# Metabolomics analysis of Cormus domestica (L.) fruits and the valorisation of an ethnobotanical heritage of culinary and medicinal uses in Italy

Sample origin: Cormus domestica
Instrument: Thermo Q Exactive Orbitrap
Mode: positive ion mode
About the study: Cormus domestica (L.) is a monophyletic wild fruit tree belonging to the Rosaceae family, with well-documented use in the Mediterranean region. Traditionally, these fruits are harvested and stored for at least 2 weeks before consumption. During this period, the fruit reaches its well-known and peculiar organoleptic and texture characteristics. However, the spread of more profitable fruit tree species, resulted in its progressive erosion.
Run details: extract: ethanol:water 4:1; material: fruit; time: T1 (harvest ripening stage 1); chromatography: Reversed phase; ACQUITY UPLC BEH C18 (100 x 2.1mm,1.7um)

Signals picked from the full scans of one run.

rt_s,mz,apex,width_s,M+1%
234,125.0388,3.4e6,201,-
234,225.1094,2.8e6,6,10
234,213.1123,2.5e6,3,12
234,258.1699,2.3e6,3,12
235,250.1800,4.4e6,3,18
236,207.0625,1.2e6,3,-
236,227.1276,3.7e6,3,13
236,265.1045,1.8e6,9,15
236,290.1961,2.1e6,3,11
236,253.1044,1.9e6,4,-
236,262.1648,1.7e6,8,15
238,125.0596,1.6e6,4,-
238,281.1471,1.6e6,3,-
238,295.1151,1.5e6,4,-
238,290.1597,1.4e6,3,-
238,439.0545,1.3e6,4,21
238,135.0439,2.7e6,3,10
238,181.0494,2.4e6,4,-
238,731.1790,1.3e6,3,40
238,241.1043,1.2e6,6,-
238,239.1250,1.0e6,3,-
238,196.0943,6.5e6,3,8
238,367.1361,3.2e6,3,20
238,353.0865,2.5e6,3,17
238,156.1018,1.7e6,3,-
238,174.1123,1.6e6,3,-
238,333.1154,1.3e6,4,-
238,267.0838,9.7e5,4,-
238,374.0755,9.7e5,2,33
239,387.1622,2.3e6,3,22
239,357.1517,1.4e6,3,-
239,375.0684,1.2e6,3,18
239,239.0887,3.7e6,3,13
239,234.1334,9.7e5,3,-
240,344.1339,8.6e6,3,17
240,365.0632,1.0e6,3,-
240,147.0439,2.9e6,3,10
240,369.1154,2.5e6,3,12
240,165.0545,3.1e6,3,11
240,347.1335,2.6e6,3,18
240,179.0702,2.3e6,4,12
241,305.1570,6.0e6,3,12
241,319.1362,1.9e6,4,16
241,124.0756,1.7e6,3,-
241,300.2016,1.4e6,3,-
241,283.1750,1.4e6,3,-
241,475.1920,6.5e6,3,21
241,313.1620,2.2e6,3,17
241,281.0994,1.1e6,4,-
241,248.5598,1.1e6,3,22
241,290.1961,1.6e6,3,-
241,433.1677,9.2e5,4,18
242,245.1382,1.6e6,3,12
242,199.0575,2.3e6,3,9
242,455.1520,4.4e6,3,21
243,450.1967,2.0e6,3,18
243,395.1310,2.1e6,3,19
243,193.0859,1.5e6,2,11
244,115.0388,2.0e6,63,-
244,195.0988,1.7e6,4,-
244,143.0337,1.9e6,14,-
244,223.0938,1.8e6,4,12
244,279.0838,1.3e6,3,15
245,307.0923,5.7e6,3,14
245,231.1126,4.1e6,3,15
245,409.1102,3.2e6,2,18
245,225.0757,3.2e6,3,13
245,329.0742,2.8e6,3,15
245,207.0653,1.9e6,3,12
245,404.1548,9.3e5,3,-
246,281.1358,2.8e6,3,14
246,237.1094,1.6e6,4,12
246,519.2045,1.0e6,3,24
247,313.1619,3.9e6,4,15
248,391.1571,2.4e6,3,15
248,329.1569,1.5e6,5,15
248,381.1152,1.4e6,3,17
248,171.0986,1.3e6,18,-
248,285.1307,9.2e5,7,-
248,867.2124,1.3e6,3,50
249,265.1045,3.3e6,3,13
250,260.1491,1.1e6,3,-
250,317.1206,9.0e6,3,13
250,312.1651,1.8e6,3,-
250,341.1569,1.1e6,3,16
250,307.0789,1.5e6,3,15
251,214.1435,1.3e6,3,-
251,109.0647,9.4e6,3,7
251,123.0803,3.0e6,4,8
251,186.1123,2.2e6,2,-
251,307.0923,5.0e6,3,14
251,329.0742,2.2e6,3,15
251,295.1151,1.9e6,3,19
251,290.1961,1.5e6,3,-
251,262.2011,1.5e6,3,-
252,262.1648,1.5e6,3,12
252,390.1392,1.2e6,3,21
252,395.0946,3.6e6,3,18
252,385.2807,1.2e6,3,22
253,171.1016,8.1e6,3,10
